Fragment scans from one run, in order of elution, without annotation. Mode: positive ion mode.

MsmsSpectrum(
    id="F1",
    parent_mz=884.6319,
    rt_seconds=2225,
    mzs=[173.1154, 213.1716, 294.9429, 301.2070, 362.9206, 430.9150, 463.2645, 546.3630, 597.1112, 598.1172, 666.4609, 780.5826, 858.9484, 881.5926],
    intensities=[66, 100, 76, 69, 69, 72, 83, 76, 52, 72, 66, 72, 76, 66]
)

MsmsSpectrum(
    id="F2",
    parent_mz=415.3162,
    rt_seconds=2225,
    mzs=[121.0665, 124.9960, 126.0987, 134.0911, 142.0600, 163.1173, 171.0368, 171.0759, 181.0839, 247.1121, 267.1447, 293.1444, 333.1729, 345.2110, 355.2503, 373.0612, 387.1462, 388.6537, 413.2736],
    intensities=[78, 35, 44, 35, 36, 36, 42, 42, 35, 38, 38, 100, 25, 45, 35, 38, 36, 35, 53]
)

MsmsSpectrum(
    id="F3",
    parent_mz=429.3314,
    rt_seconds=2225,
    mzs=[98.9871, 137.0564, 158.9640, 159.9652, 186.9848, 223.1165, 226.9549, 249.1038, 261.1339, 262.1350, 307.1674, 311.2928, 324.3278, 325.3239, 364.2902, 399.4075, 427.2671, 427.3097],
    intensities=[18, 14, 100, 13, 14, 16, 32, 14, 35, 13, 14, 10, 14, 16, 10, 16, 16, 13]
)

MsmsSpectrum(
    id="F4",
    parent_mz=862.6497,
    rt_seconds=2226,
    mzs=[256.2637, 264.2689, 265.2701, 282.2779, 490.4907, 502.4979, 503.5041, 504.5096, 520.5085, 521.5109, 522.5162, 538.5113, 844.6223, 845.6183],
    intensities=[3, 52, 14, 5, 6, 18, 7, 4, 100, 38, 11, 4, 6, 3]
)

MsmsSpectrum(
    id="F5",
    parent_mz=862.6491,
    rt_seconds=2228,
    mzs=[252.2663, 264.2676, 265.2722, 282.2794, 490.5034, 502.4968, 503.4985, 504.5090, 520.5079, 521.5123, 522.5139, 844.6218],
    intensities=[4, 46, 12, 5, 3, 14, 8, 3, 100, 41, 6, 4]
)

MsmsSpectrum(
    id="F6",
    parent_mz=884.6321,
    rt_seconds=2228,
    mzs=[184.0737, 226.9535, 283.1737, 302.1668, 404.9118, 419.2745, 430.9257, 431.9126, 472.9596, 474.9289, 498.9330, 540.8836, 546.2558, 546.3394, 588.0945, 597.0784, 604.2590, 608.8951, 673.4642, 747.8171, 749.3456, 795.5954],
    intensities=[62, 100, 74, 56, 56, 47, 47, 62, 56, 56, 59, 62, 71, 56, 56, 82, 56, 53, 65, 59, 62, 68]
)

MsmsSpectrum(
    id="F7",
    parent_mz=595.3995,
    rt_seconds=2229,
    mzs=[104.1071, 105.1019, 106.1152, 126.0653, 146.9870, 184.0734, 253.1429, 313.2851, 319.2176, 335.3002, 352.4270, 366.2538, 466.2436, 482.1620, 508.2715, 567.8922, 575.1008, 575.1689, 576.0997, 581.3456, 584.7108, 592.4594],
    intensities=[100, 32, 30, 32, 33, 100, 56, 32, 33, 32, 40, 33, 32, 32, 35, 36, 48, 33, 44, 33, 38, 65]
)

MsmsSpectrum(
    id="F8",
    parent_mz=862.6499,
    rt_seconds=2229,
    mzs=[264.2694, 265.2708, 282.2802, 490.4977, 502.4996, 503.4990, 520.5085, 521.5106, 522.5113, 538.5188, 844.6210],
    intensities=[44, 9, 7, 5, 15, 8, 100, 28, 6, 3, 4]
)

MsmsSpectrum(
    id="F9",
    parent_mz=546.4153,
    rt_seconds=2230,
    mzs=[104.1077, 121.0651, 133.0860, 134.0912, 147.0833, 163.1115, 165.0922, 177.1134, 184.0710, 191.1062, 209.1172, 221.1329, 221.1639, 247.2046, 248.2093, 273.2239, 291.2336, 292.2314, 315.1791, 339.2858, 459.2432, 487.2757],
    intensities=[16, 32, 100, 16, 12, 12, 46, 36, 11, 12, 26, 13, 14, 82, 24, 17, 68, 44, 12, 13, 29, 22]
)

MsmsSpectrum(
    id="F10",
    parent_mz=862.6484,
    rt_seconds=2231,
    mzs=[264.2687, 265.2723, 282.2803, 490.5026, 502.4982, 503.5009, 504.5043, 520.5081, 521.5131, 522.5168, 844.6169, 845.6138],
    intensities=[45, 10, 7, 4, 22, 6, 5, 100, 38, 10, 5, 3]
)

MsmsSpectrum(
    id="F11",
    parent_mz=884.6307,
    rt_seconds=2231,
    mzs=[184.0739, 226.9533, 294.9400, 401.2257, 406.9727, 430.9326, 474.9426, 475.1636, 497.2610, 597.0843, 615.4490, 725.5438],
    intensities=[100, 59, 35, 57, 54, 65, 54, 59, 57, 51, 78, 68]
)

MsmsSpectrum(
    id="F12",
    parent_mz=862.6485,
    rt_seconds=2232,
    mzs=[264.2680, 265.2715, 282.2798, 283.2854, 502.4984, 503.4992, 520.5083, 521.5096, 522.5114, 844.6152],
    intensities=[35, 6, 7, 4, 15, 6, 100, 36, 6, 5]
)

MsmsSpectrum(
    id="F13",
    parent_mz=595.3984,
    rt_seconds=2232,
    mzs=[104.1076, 125.0025, 166.0608, 184.0726, 194.9963, 226.9472, 270.2702, 282.2728, 309.3248, 313.3097, 320.2236, 325.2309, 373.2074, 375.2010, 375.2419, 553.3234, 573.6870, 575.0985, 576.0969, 592.1424, 592.4732, 592.5918],
    intensities=[100, 11, 13, 32, 12, 9, 12, 13, 12, 12, 12, 12, 13, 10, 12, 12, 12, 17, 9, 12, 37, 19]
)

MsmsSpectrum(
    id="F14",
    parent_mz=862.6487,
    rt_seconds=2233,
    mzs=[264.2689, 265.2722, 282.2783, 502.4989, 503.5016, 520.5086, 521.5109, 522.5160, 844.6156, 845.6127],
    intensities=[47, 7, 8, 18, 8, 100, 40, 13, 6, 3]
)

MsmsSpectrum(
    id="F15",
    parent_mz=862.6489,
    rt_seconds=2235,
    mzs=[264.2683, 265.2722, 282.2777, 490.5014, 502.4965, 503.5019, 504.5135, 520.5078, 521.5110, 522.5189, 538.5184, 844.6118, 845.6265],
    intensities=[57, 10, 7, 4, 15, 7, 4, 100, 41, 9, 3, 6, 4]
)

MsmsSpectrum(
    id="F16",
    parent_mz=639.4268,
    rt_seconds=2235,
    mzs=[98.9575, 104.1085, 121.0140, 135.0875, 147.0785, 158.9644, 184.0773, 185.0765, 186.0752, 226.9487, 227.9583, 237.1053, 261.1060, 294.2434, 307.2581, 311.3037, 358.9547, 367.2684, 375.2419, 515.0980, 620.6606, 637.1239],
    intensities=[51, 85, 54, 54, 64, 72, 100, 59, 64, 77, 62, 54, 56, 54, 51, 54, 56, 59, 59, 54, 56, 67]
)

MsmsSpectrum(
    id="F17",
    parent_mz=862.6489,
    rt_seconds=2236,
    mzs=[264.2682, 265.2711, 282.2760, 490.4981, 502.4987, 503.5051, 504.5060, 520.5087, 521.5118, 522.5151, 538.5245, 844.6060, 845.6163],
    intensities=[50, 13, 6, 5, 21, 9, 4, 100, 42, 11, 4, 5, 4]
)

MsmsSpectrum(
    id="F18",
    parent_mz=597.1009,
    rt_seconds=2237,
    mzs=[104.1076, 158.9667, 176.1076, 226.9521, 331.2309, 595.3806, 595.4642, 595.5092],
    intensities=[4, 7, 3, 7, 3, 100, 5, 4]
)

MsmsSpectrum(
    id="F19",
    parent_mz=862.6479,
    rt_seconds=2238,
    mzs=[226.9496, 252.2680, 264.2686, 265.2724, 282.2764, 283.2806, 502.4947, 503.4991, 520.5079, 521.5120, 522.5125, 844.6149, 845.6233],
    intensities=[3, 6, 47, 9, 4, 3, 16, 8, 100, 38, 16, 5, 7]
)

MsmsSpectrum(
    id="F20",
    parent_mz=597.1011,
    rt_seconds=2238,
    mzs=[104.1069, 226.9502, 595.3812],
    intensities=[6, 6, 100]
)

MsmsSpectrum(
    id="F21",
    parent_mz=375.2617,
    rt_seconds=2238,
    mzs=[111.0433, 204.1318, 212.1569, 249.1070, 268.9838, 290.1606, 317.1712, 333.2208, 347.0432, 372.2863, 373.2860],
    intensities=[42, 58, 51, 100, 89, 38, 42, 47, 44, 53, 84]
)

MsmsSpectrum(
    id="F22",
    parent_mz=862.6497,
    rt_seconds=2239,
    mzs=[264.2684, 265.2720, 282.2767, 490.5019, 502.4983, 503.4985, 504.5087, 520.5088, 521.5120, 522.5151, 844.6126],
    intensities=[44, 10, 5, 3, 15, 4, 3, 100, 32, 9, 6]
)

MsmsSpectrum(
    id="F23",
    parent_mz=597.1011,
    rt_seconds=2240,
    mzs=[104.1056, 158.9647, 226.9512, 595.3805],
    intensities=[4, 6, 6, 100]
)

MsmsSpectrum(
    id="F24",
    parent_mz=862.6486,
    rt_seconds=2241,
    mzs=[264.2688, 265.2707, 282.2766, 502.4991, 503.5036, 504.5041, 520.5082, 521.5115, 522.5124, 844.6172, 845.6130],
    intensities=[43, 11, 5, 12, 6, 5, 100, 31, 7, 5, 4]
)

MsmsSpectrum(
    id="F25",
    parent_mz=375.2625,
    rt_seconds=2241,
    mzs=[99.0367, 105.0713, 155.0679, 156.0778, 159.0349, 248.1009, 249.1085, 250.1138, 290.1340, 334.1689, 360.8596, 373.2189],
    intensities=[32, 30, 32, 30, 30, 35, 100, 32, 29, 37, 40, 33]
)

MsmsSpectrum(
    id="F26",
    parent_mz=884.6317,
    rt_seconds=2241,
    mzs=[184.0712, 200.9601, 240.9352, 327.2526, 419.2728, 420.2911, 485.3629, 498.9234, 535.2535, 546.5353, 597.0920, 598.0971, 634.8768, 725.5649],
    intensities=[77, 88, 73, 88, 73, 100, 77, 50, 73, 81, 100, 50, 65, 73]
)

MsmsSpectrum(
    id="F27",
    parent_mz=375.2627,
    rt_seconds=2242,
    mzs=[111.0465, 127.0366, 249.1093, 250.1105, 251.1224, 282.9933, 283.2643, 289.1324],
    intensities=[47, 34, 100, 26, 25, 29, 27, 25]
)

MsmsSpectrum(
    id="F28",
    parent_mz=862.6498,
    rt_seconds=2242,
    mzs=[252.2696, 264.2686, 265.2729, 282.2788, 502.4987, 503.4986, 520.5078, 521.5133, 522.5153, 844.6183],
    intensities=[4, 48, 13, 6, 21, 11, 100, 37, 7, 5]
)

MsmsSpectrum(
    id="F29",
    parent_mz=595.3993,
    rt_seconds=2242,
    mzs=[76.9824, 104.0223, 104.1067, 105.1079, 108.9478, 111.0433, 131.0558, 165.0579, 184.0756, 204.0494, 272.2904, 275.2213, 311.3138, 347.1729, 403.2669, 509.2578, 521.5251, 591.6003, 592.4717, 592.5921, 593.3602, 593.4768],
    intensities=[12, 12, 100, 21, 11, 14, 11, 14, 27, 11, 11, 11, 13, 13, 14, 12, 11, 14, 33, 13, 12, 17]
)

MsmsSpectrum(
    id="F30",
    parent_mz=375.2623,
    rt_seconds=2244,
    mzs=[127.0448, 157.0603, 159.0425, 171.0773, 184.0683, 192.1031, 213.1193, 218.8430, 249.1082, 250.1130, 289.1325, 312.3389, 315.1173],
    intensities=[27, 33, 20, 24, 22, 24, 21, 21, 100, 25, 21, 24, 21]
)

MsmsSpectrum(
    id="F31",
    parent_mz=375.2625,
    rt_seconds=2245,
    mzs=[109.1014, 111.0412, 125.0539, 127.0375, 157.0619, 187.0773, 214.1161, 249.1111, 290.1416, 373.1919],
    intensities=[50, 39, 35, 33, 31, 41, 37, 100, 39, 37]
)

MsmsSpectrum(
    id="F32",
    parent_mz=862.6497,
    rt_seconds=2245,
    mzs=[256.2643, 264.2679, 265.2713, 282.2789, 490.4958, 502.4997, 503.5068, 504.5110, 520.5090, 521.5107, 522.5143, 844.6111, 845.6237],
    intensities=[4, 55, 13, 7, 3, 18, 7, 3, 100, 37, 11, 7, 5]
)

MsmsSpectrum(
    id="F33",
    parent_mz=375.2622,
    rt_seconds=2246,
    mzs=[111.0401, 127.0367, 131.0763, 157.0646, 159.0399, 159.0725, 171.0786, 184.8839, 248.1234, 249.1089, 268.9774, 277.2106, 284.2624, 289.1334, 303.1598],
    intensities=[24, 19, 29, 40, 21, 21, 21, 21, 21, 100, 21, 25, 21, 26, 28]
)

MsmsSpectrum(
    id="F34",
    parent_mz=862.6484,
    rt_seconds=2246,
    mzs=[264.2687, 265.2727, 282.2783, 490.5000, 502.4993, 503.5043, 520.5084, 521.5121, 522.5144, 844.6226, 845.6155],
    intensities=[47, 13, 7, 4, 16, 5, 100, 34, 9, 5, 3]
)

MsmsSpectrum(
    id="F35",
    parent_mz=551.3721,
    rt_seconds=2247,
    mzs=[104.1056, 111.0370, 125.0028, 149.0599, 183.1095, 184.0727, 185.0774, 258.1122, 270.2735, 316.1807, 336.9330, 345.2342, 346.2351, 363.0420, 367.3151, 371.0635, 405.3098, 414.7703, 420.2707, 452.8021, 491.2457, 532.3703],
    intensities=[39, 12, 17, 14, 14, 100, 41, 19, 14, 14, 14, 21, 15, 15, 23, 14, 14, 13, 14, 13, 18, 14]
)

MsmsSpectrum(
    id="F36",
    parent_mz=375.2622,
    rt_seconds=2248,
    mzs=[111.0433, 147.1172, 156.0809, 157.0804, 159.0426, 171.0783, 185.0895, 189.0869, 248.0915, 248.1134, 249.1104, 250.1165, 259.1566, 263.1437, 277.1676, 289.1452, 290.1505, 347.7623],
    intensities=[61, 37, 50, 35, 33, 39, 76, 44, 35, 35, 100, 70, 35, 35, 35, 28, 41, 43]
)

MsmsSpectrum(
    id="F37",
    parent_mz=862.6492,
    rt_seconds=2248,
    mzs=[252.2699, 264.2696, 265.2747, 282.2768, 490.4977, 502.5000, 503.4993, 520.5086, 521.5135, 522.5152, 538.5228, 844.6160, 845.6053],
    intensities=[4, 44, 10, 7, 3, 16, 7, 100, 50, 6, 3, 5, 3]
)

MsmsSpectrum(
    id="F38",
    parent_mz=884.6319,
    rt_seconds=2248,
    mzs=[155.1131, 200.9485, 226.9460, 270.9734, 294.9362, 346.2333, 362.9189, 419.2776, 430.9017, 430.9386, 481.2195, 486.3489, 531.3326, 557.5452, 562.3815, 768.6008, 818.6238],
    intensities=[100, 64, 92, 88, 84, 56, 80, 100, 64, 84, 96, 84, 80, 76, 80, 72, 60]
)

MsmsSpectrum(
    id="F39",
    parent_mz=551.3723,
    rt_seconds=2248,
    mzs=[104.1064, 112.1144, 117.9543, 129.9929, 139.0350, 142.1703, 156.0778, 171.0578, 181.1750, 184.0742, 185.0699, 227.1287, 269.2384, 271.2746, 298.3467, 321.2064, 361.2487, 491.2511, 533.3660, 537.3853, 549.3475, 549.5912],
    intensities=[22, 10, 8, 9, 8, 8, 8, 8, 10, 100, 9, 8, 8, 8, 8, 11, 8, 11, 8, 8, 10, 10]
)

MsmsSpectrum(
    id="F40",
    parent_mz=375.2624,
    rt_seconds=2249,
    mzs=[111.0412, 127.0370, 149.0235, 157.0554, 159.0424, 171.0833, 185.0926, 194.0784, 232.1416, 248.1039, 249.1085, 251.1287, 284.2690, 308.2486, 318.1776, 320.1915, 328.3071, 369.0135],
    intensities=[23, 20, 23, 25, 27, 27, 27, 28, 27, 56, 100, 26, 25, 26, 25, 27, 31, 23]
)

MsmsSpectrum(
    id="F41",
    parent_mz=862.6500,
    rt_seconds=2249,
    mzs=[264.2687, 265.2726, 282.2809, 502.4982, 503.5013, 520.5079, 521.5113, 522.5150, 844.6161, 845.6240],
    intensities=[43, 11, 4, 18, 8, 100, 38, 7, 6, 4]
)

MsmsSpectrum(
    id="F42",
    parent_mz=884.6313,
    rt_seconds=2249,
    mzs=[46.0546, 226.9581, 270.9831, 287.1523, 338.1090, 362.9165, 419.2761, 430.9088, 496.9504, 617.1728, 747.5513, 882.6498],
    intensities=[48, 100, 53, 70, 63, 85, 45, 60, 50, 100, 53, 48]
)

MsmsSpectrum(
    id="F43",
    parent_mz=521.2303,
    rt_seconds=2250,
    mzs=[105.0342, 120.9615, 123.0430, 123.0896, 177.0376, 177.0915, 178.0952, 179.0963, 184.0753, 184.8920, 252.2710, 264.2651, 315.1824, 336.9183, 339.2900, 345.1330, 377.1999, 378.1994, 399.1764, 518.3785, 519.3337, 519.3649],
    intensities=[17, 5, 6, 6, 5, 100, 14, 11, 10, 5, 6, 13, 6, 5, 18, 9, 7, 7, 25, 5, 10, 6]
)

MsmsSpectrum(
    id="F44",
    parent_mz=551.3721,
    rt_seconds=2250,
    mzs=[81.0879, 104.1096, 105.1118, 119.0862, 125.1295, 145.9619, 158.9622, 184.0741, 185.0776, 200.9572, 226.9527, 258.1130, 269.2546, 272.8288, 287.1376, 298.3088, 312.3054, 369.3267, 491.2525, 492.2538, 536.6846, 549.3533],
    intensities=[11, 32, 11, 11, 11, 11, 11, 100, 11, 11, 11, 17, 14, 11, 12, 12, 13, 13, 24, 13, 14, 15]
)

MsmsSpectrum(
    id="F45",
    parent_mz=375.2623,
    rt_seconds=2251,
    mzs=[157.0702, 163.1274, 173.0787, 223.2203, 239.0900, 248.0980, 248.2415, 249.1062, 250.1141, 289.1397, 290.1634, 316.8206, 347.0578],
    intensities=[23, 20, 26, 26, 19, 19, 19, 100, 32, 41, 24, 21, 26]
)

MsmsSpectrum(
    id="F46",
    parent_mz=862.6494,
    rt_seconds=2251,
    mzs=[264.2680, 265.2716, 282.2805, 490.4953, 502.4965, 503.4990, 520.5086, 521.5103, 522.5147, 538.5215, 844.6143],
    intensities=[56, 12, 6, 5, 22, 7, 100, 36, 6, 4, 5]
)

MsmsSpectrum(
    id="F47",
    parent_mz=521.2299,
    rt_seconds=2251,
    mzs=[104.1067, 105.0342, 123.0464, 155.0103, 158.9642, 167.9799, 177.0908, 178.0931, 184.0670, 205.1150, 264.2758, 317.9008, 339.2916, 347.1282, 377.1924, 381.2152, 399.1757, 400.1820, 401.1854, 402.1974, 519.2972, 519.3751],
    intensities=[6, 19, 6, 5, 6, 6, 100, 18, 7, 5, 6, 5, 5, 6, 17, 5, 14, 11, 5, 5, 10, 9]
)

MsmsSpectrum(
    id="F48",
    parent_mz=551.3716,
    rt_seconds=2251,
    mzs=[104.1069, 105.1058, 109.0993, 123.0432, 129.9927, 140.0847, 162.8457, 183.9712, 184.0723, 205.0388, 221.1134, 226.9487, 230.9435, 269.1402, 305.1775, 311.2914, 344.2243, 360.3495, 362.9204, 367.3157, 491.2549, 532.3765],
    intensities=[16, 7, 9, 7, 9, 7, 8, 10, 100, 8, 9, 7, 10, 7, 11, 13, 8, 8, 8, 8, 13, 12]
)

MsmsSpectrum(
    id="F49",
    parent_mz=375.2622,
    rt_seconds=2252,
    mzs=[65.9938, 111.0370, 159.0349, 171.0746, 172.0853, 185.0975, 248.1109, 249.1095, 250.1140, 289.1452, 303.0109, 304.1675, 332.1872, 349.3917, 360.8670, 373.2855],
    intensities=[10, 10, 12, 8, 10, 8, 9, 100, 14, 7, 11, 11, 11, 13, 11, 8]
)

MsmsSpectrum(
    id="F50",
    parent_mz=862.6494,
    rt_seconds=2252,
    mzs=[252.2665, 264.2695, 265.2714, 282.2797, 490.5024, 502.5000, 503.4997, 504.5147, 520.5084, 521.5114, 522.5135, 523.5224, 538.5194, 682.5627, 725.5604, 844.6103, 845.6282],
    intensities=[3, 38, 7, 6, 3, 19, 7, 3, 100, 41, 12, 3, 3, 3, 4, 7, 4]
)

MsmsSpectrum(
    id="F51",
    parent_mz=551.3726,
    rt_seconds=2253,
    mzs=[98.9852, 104.1062, 124.9983, 133.0870, 135.1176, 149.0599, 155.0611, 184.0732, 186.0861, 191.1702, 199.0973, 216.9297, 219.0931, 223.0660, 258.1083, 288.1403, 291.2330, 308.2626, 365.3107, 465.2437, 491.2413, 532.4603],
    intensities=[10, 34, 9, 8, 9, 8, 10, 100, 8, 10, 9, 8, 8, 12, 14, 9, 8, 11, 8, 10, 12, 9]
)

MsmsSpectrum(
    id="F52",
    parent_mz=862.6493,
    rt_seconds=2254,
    mzs=[252.2667, 264.2691, 265.2730, 282.2785, 490.5009, 502.4988, 503.5048, 504.5144, 520.5086, 521.5117, 522.5125, 538.5206, 844.6144, 845.6179],
    intensities=[3, 56, 11, 6, 4, 24, 8, 4, 100, 42, 9, 5, 6, 6]
)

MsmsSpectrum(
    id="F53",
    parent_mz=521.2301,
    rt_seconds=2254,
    mzs=[65.0379, 104.1083, 105.0331, 106.0382, 123.0413, 177.0913, 178.0925, 179.1017, 184.0750, 205.0732, 248.2418, 252.2683, 264.2705, 293.1430, 297.2180, 339.2880, 345.1309, 377.1945, 399.1810, 400.1766, 518.3452, 519.3303],
    intensities=[5, 6, 16, 5, 7, 100, 23, 5, 7, 6, 6, 9, 6, 5, 5, 15, 7, 6, 15, 7, 5, 11]
)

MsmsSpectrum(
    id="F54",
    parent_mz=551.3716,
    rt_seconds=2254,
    mzs=[91.0586, 104.1069, 105.1059, 111.0416, 124.9969, 145.9668, 158.9648, 184.0736, 221.1994, 226.9512, 297.2420, 298.3227, 303.1425, 353.3047, 366.3185, 447.2982, 454.7885, 490.7960, 520.8220, 532.3851, 533.3817, 549.2727],
    intensities=[8, 42, 7, 8, 8, 7, 8, 100, 9, 12, 7, 9, 14, 7, 9, 10, 8, 10, 8, 14, 10, 8]
)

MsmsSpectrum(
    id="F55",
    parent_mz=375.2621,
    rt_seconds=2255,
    mzs=[111.0476, 119.0841, 127.0378, 156.0749, 157.0803, 159.0436, 160.0469, 171.0795, 199.1043, 246.1294, 248.1055, 249.1093, 250.1135, 251.1193, 260.1368, 270.9930, 289.1383, 290.1482, 358.3674],
    intensities=[14, 16, 49, 20, 15, 18, 16, 15, 17, 13, 28, 100, 36, 14, 14, 14, 12, 17, 14]
)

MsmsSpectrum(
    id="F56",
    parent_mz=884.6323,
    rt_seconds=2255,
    mzs=[184.0711, 200.9545, 331.2206, 336.9137, 345.2198, 362.9245, 430.9234, 449.2849, 546.3400, 742.5643, 746.5139, 875.5410, 880.5484],
    intensities=[36, 38, 40, 40, 35, 44, 100, 36, 35, 40, 25, 35, 38]
)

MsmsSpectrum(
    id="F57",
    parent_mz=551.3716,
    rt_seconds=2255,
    mzs=[104.1066, 112.0512, 125.0077, 155.0338, 155.0660, 167.9811, 184.0727, 185.0768, 186.0874, 187.0909, 258.1011, 264.9333, 270.2690, 283.2670, 298.3397, 301.1381, 311.2945, 365.2993, 461.3282, 491.2394, 507.1738, 549.6414],
    intensities=[79, 9, 11, 8, 10, 10, 100, 8, 8, 8, 8, 9, 14, 13, 9, 8, 9, 8, 11, 10, 11, 8]
)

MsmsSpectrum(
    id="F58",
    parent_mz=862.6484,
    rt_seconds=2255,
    mzs=[264.2684, 265.2721, 282.2791, 490.5005, 502.4977, 503.4968, 504.5076, 520.5090, 521.5114, 522.5129, 844.6151],
    intensities=[46, 12, 11, 3, 21, 5, 4, 100, 42, 6, 7]
)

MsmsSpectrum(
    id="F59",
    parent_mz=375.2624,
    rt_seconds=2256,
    mzs=[111.0380, 112.0442, 118.1595, 125.0561, 127.0360, 142.0589, 155.0676, 171.0706, 180.1728, 185.0894, 189.0923, 214.1511, 248.1059, 248.7557, 249.0631, 249.1090, 289.1390, 305.1708, 328.6928, 355.2767, 356.8674, 372.2938],
    intensities=[12, 16, 12, 12, 40, 12, 11, 12, 12, 17, 13, 12, 24, 14, 14, 100, 19, 12, 16, 14, 14, 17]
)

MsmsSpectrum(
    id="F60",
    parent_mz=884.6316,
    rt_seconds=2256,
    mzs=[158.9622, 227.9563, 243.9286, 287.1726, 355.0782, 419.2825, 430.9087, 435.0672, 435.2787, 437.1885, 471.0208, 479.2028, 881.5366, 882.5378],
    intensities=[30, 27, 26, 36, 30, 27, 23, 27, 27, 19, 100, 25, 19, 29]
)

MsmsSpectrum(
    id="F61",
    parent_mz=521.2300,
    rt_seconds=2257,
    mzs=[98.9892, 105.0356, 106.0408, 123.0446, 124.0497, 146.9840, 151.9379, 177.0914, 178.0938, 179.0963, 264.2731, 282.2781, 283.2823, 302.2397, 317.3307, 345.1270, 399.1795, 400.1717, 411.2068, 519.3913],
    intensities=[3, 7, 4, 3, 4, 3, 4, 100, 16, 3, 5, 3, 3, 3, 3, 3, 14, 4, 3, 4]
)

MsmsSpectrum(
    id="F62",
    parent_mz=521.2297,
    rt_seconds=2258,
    mzs=[105.0338, 111.0391, 123.0444, 145.9380, 177.0911, 178.0959, 184.0749, 207.1482, 221.0811, 223.1024, 226.9489, 264.2645, 339.2890, 345.1361, 350.3773, 377.2001, 399.1783, 400.1863, 401.1858, 428.7375, 447.3444, 519.3416],
    intensities=[13, 4, 9, 4, 100, 10, 8, 4, 3, 4, 3, 7, 6, 5, 3, 7, 22, 5, 4, 4, 3, 4]
)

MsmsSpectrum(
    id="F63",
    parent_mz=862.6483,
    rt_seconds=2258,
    mzs=[264.2685, 265.2717, 282.2817, 490.4970, 502.4987, 503.5027, 504.5185, 520.5077, 521.5114, 522.5130, 844.6172],
    intensities=[33, 11, 5, 4, 16, 7, 5, 100, 37, 6, 6]
)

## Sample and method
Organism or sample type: Homo sapiens
MS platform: maXis
Material: sputum
Method: maXis instrument, HPLC
Clinical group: cystic fibrosis
Dataset: CF sputum HPLC CF v non-CF maxis
